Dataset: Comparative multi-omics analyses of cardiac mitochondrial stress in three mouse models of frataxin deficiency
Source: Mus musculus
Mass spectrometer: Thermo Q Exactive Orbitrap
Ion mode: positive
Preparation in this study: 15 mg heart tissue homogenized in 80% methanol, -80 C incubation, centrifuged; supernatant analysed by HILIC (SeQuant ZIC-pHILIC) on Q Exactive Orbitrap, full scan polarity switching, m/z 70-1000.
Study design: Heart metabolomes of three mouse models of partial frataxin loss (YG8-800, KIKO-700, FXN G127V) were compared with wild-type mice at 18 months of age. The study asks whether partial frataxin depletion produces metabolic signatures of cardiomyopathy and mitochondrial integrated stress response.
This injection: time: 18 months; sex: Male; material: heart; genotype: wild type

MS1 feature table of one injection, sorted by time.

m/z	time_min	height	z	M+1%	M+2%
307.008	7.65	7.7e4	-	-	-
275.160	7.65	4.7e4	-	-	-
291.030	7.65	4.6e4	-	-	-
141.005	7.65	3.8e4	-	-	-
366.074	7.65	3.6e4	-	-	-
189.123	7.65	3.5e4	-	-	-
196.035	7.65	3.0e4	-	-	-
141.066	7.67	2.0e5	-	-	-
167.090	7.67	1.1e5	-	-	-
162.112	7.69	4.0e5	1	10	-
266.031	7.69	2.1e5	-	-	-
250.054	7.69	1.4e5	-	-	-
149.019	7.69	8.5e4	-	-	-
328.114	7.69	4.6e4	-	-	-
342.017	7.69	4.0e4	-	-	-
192.102	7.69	4.0e4	-	-	-
325.097	7.69	3.8e4	-	-	-
200.997	7.69	3.1e4	-	-	-
196.108	7.71	1.9e5	-	-	-
249.061	7.71	1.4e5	-	-	-
160.037	7.71	1.1e5	-	-	-
151.087	7.71	9.1e4	-	-	-
287.087	7.71	7.7e4	-	-	-
326.083	7.71	7.3e4	-	-	-
326.040	7.71	5.7e4	-	-	-
130.061	7.71	4.1e4	-	-	-
228.072	7.71	3.9e4	-	-	-
284.029	7.71	3.8e4	-	-	-
241.166	7.71	3.7e4	-	-	-
163.087	7.71	3.2e4	-	-	-
303.065	7.74	1.8e5	1	24	-
342.061	7.74	1.0e5	-	-	-
170.060	7.74	9.2e4	-	-	-
383.087	7.74	7.2e4	-	-	-
123.092	7.74	6.7e4	-	-	-
344.092	7.74	6.2e4	-	-	-
325.047	7.74	5.0e4	-	-	-
424.063	7.74	4.1e4	-	-	-
138.060	7.74	3.5e4	-	-	-
369.073	7.74	3.5e4	-	-	-
245.090	7.74	3.3e4	-	-	-
206.094	7.74	3.2e4	-	-	-
135.092	7.74	3.0e4	-	-	-
302.146	7.76	3.5e5	-	-	-
194.102	7.76	3.1e5	-	-	-
509.161	7.76	1.2e5	-	-	-
132.081	7.76	7.3e4	-	-	-
252.108	7.76	7.0e4	-	-	-
227.139	7.76	6.4e4	-	-	-
365.128	7.76	6.4e4	-	-	-
284.071	7.76	5.4e4	-	-	-
181.097	7.76	3.8e4	-	-	-
154.086	7.76	3.1e4	-	-	-
487.178	7.78	2.9e5	1	20	-
176.092	7.78	1.5e5	-	-	-
138.091	7.78	1.4e5	-	-	-
392.095	7.78	1.0e5	-	-	-
414.077	7.78	6.1e4	-	-	-
130.065	7.78	3.7e4	-	-	-
146.060	7.80	3.5e5	1	11	-
104.053	7.80	3.3e5	-	-	-
144.081	7.80	1.9e5	1	17	-
282.048	7.80	1.7e5	-	-	-
204.133	7.80	1.6e5	-	-	-
118.065	7.80	1.5e5	-	-	-
159.092	7.80	1.2e5	-	-	-
151.058	7.80	9.6e4	-	-	-
180.102	7.80	7.4e4	-	-	-
157.134	7.80	7.3e4	-	-	-
163.050	7.80	4.1e4	-	-	-
102.034	7.80	3.8e4	-	-	-
199.108	7.80	3.2e4	-	-	-
114.070	7.80	3.1e4	-	-	-
224.113	7.82	1.3e5	-	-	-
254.031	7.82	1.3e5	-	-	-
194.022	7.82	1.1e5	-	-	-
230.140	7.82	9.8e4	-	-	-
337.056	7.82	7.9e4	-	-	-
359.038	7.82	5.2e4	-	-	-
303.149	7.82	5.1e4	-	-	-
160.076	7.82	4.1e4	-	-	-
343.061	7.82	3.4e4	-	-	-
295.057	7.82	3.4e4	-	-	-
321.079	7.82	3.1e4	-	-	-
232.049	7.84	2.2e5	1	14	14
289.053	7.84	2.0e5	-	-	-
270.058	7.84	1.6e5	-	-	-
270.008	7.84	5.6e4	-	-	-
103.123	7.84	5.2e4	-	-	-
248.026	7.86	9.9e4	-	-	-
202.015	7.86	7.5e4	-	-	-
223.996	7.86	7.2e4	-	-	-
188.128	7.86	6.5e4	-	-	-
273.075	7.86	5.6e4	-	-	-
213.123	7.86	5.0e4	-	-	-
100.039	7.86	4.8e4	-	-	-
351.052	7.86	3.8e4	-	-	-
352.011	7.86	3.6e4	-	-	-
186.995	7.86	3.1e4	-	-	-
311.035	7.88	1.5e5	-	-	-
150.053	7.88	6.9e4	-	-	-
300.033	7.88	6.0e4	-	-	-
158.118	7.88	5.0e4	-	-	-
314.009	7.88	3.7e4	-	-	-
367.030	7.88	3.5e4	-	-	-
150.091	7.90	4.0e4	-	-	-
304.008	7.90	3.1e4	-	-	-
118.123	7.93	5.6e4	-	-	-
129.139	7.93	4.7e4	-	-	-
153.139	7.93	3.7e4	-	-	-
158.081	7.95	7.4e4	-	-	-
272.197	7.95	3.9e4	-	-	-
165.058	7.95	3.2e4	-	-	-
126.022	7.97	8.7e4	-	-	-
134.081	7.97	6.6e4	-	-	-
203.103	7.97	4.3e4	-	-	-
83.063	7.97	3.5e4	-	-	-
191.081	7.99	3.3e4	-	-	-
175.108	8.01	3.5e5	1	8	-
238.987	8.01	4.9e4	-	-	-
353.000	8.01	4.3e4	-	-	-
244.111	8.03	3.1e5	1	12	-
282.120	8.03	2.4e5	1	13	-
194.085	8.03	6.6e4	-	-	-
181.036	8.03	5.0e4	-	-	-
368.978	8.03	5.0e4	-	-	-
197.960	8.03	3.2e4	-	-	-
200.122	8.05	1.4e5	-	-	-
190.107	8.05	9.2e4	-	-	-
198.124	8.05	7.0e4	-	-	-
330.060	8.05	5.9e4	-	-	-
141.048	8.05	4.7e4	-	-	-
266.093	8.05	4.2e4	-	-	-
250.981	8.05	3.8e4	-	-	-
243.065	8.05	3.4e4	-	-	-
224.979	8.05	3.2e4	-	-	-
252.015	8.07	2.5e5	-	-	-
193.118	8.07	1.3e5	-	-	-
292.992	8.07	1.2e5	-	-	-
227.086	8.07	1.1e5	-	-	-
277.014	8.07	6.9e4	-	-	-
378.133	8.07	6.4e4	-	-	-
311.040	8.07	6.3e4	-	-	-
328.002	8.07	5.7e4	-	-	-
195.011	8.07	4.7e4	-	-	-
333.060	8.07	4.6e4	-	-	-
282.025	8.07	4.5e4	-	-	-
166.073	8.07	3.6e4	-	-	-
153.077	8.07	3.3e4	-	-	-
180.066	8.07	3.0e4	-	-	-
160.133	8.09	1.4e5	-	-	-
353.050	8.09	8.5e4	-	-	-
211.039	8.09	7.8e4	-	-	-
398.989	8.09	6.9e4	-	-	-
323.003	8.09	6.5e4	-	-	-
307.025	8.09	6.4e4	-	-	-
253.103	8.09	5.3e4	-	-	-
228.090	8.09	5.0e4	-	-	-
420.332	8.09	4.9e4	-	-	-
302.117	8.09	3.6e4	-	-	-
75.100	8.09	3.1e4	-	-	-
317.083	8.09	3.0e4	-	-	-
120.102	8.11	1.6e5	-	-	-
269.081	8.11	1.0e5	-	-	-
339.133	8.11	4.8e4	-	-	-
150.077	8.11	4.7e4	-	-	-
291.062	8.11	4.0e4	-	-	-
235.092	8.13	1.1e5	-	-	-
103.050	8.13	4.8e4	-	-	-
229.173	8.13	4.3e4	-	-	-
257.074	8.15	3.4e5	1	11	-
234.133	8.15	4.8e4	-	-	-
166.107	8.17	1.8e5	-	-	-
182.118	8.17	1.7e5	-	-	-
135.003	8.17	1.4e5	-	-	-
84.081	8.17	9.9e4	-	-	-
230.033	8.17	8.7e4	-	-	-
252.066	8.17	8.3e4	-	-	-
369.028	8.17	8.2e4	-	-	-
358.012	8.17	4.2e4	-	-	-
174.076	8.17	3.9e4	-	-	-
371.008	8.17	3.2e4	-	-	-
208.118	8.17	3.1e4	-	-	-
236.038	8.19	2.3e5	-	-	-
224.113	8.19	1.2e5	-	-	-
383.011	8.19	7.7e4	-	-	-
217.119	8.19	5.9e4	-	-	-
172.133	8.19	5.4e4	-	-	-
89.115	8.19	4.3e4	-	-	-
123.079	8.19	3.4e4	-	-	-
140.034	8.21	5.1e4	-	-	-
147.077	8.21	3.6e4	-	-	-
413.022	8.21	3.4e4	-	-	-
169.097	8.23	5.1e4	-	-	-
327.018	8.23	4.9e4	-	-	-
216.123	8.25	3.4e5	1	11	-
206.046	8.25	1.8e5	-	-	-
187.108	8.25	1.6e5	-	-	-
265.059	8.25	1.0e5	-	-	-
228.028	8.25	6.8e4	-	-	-
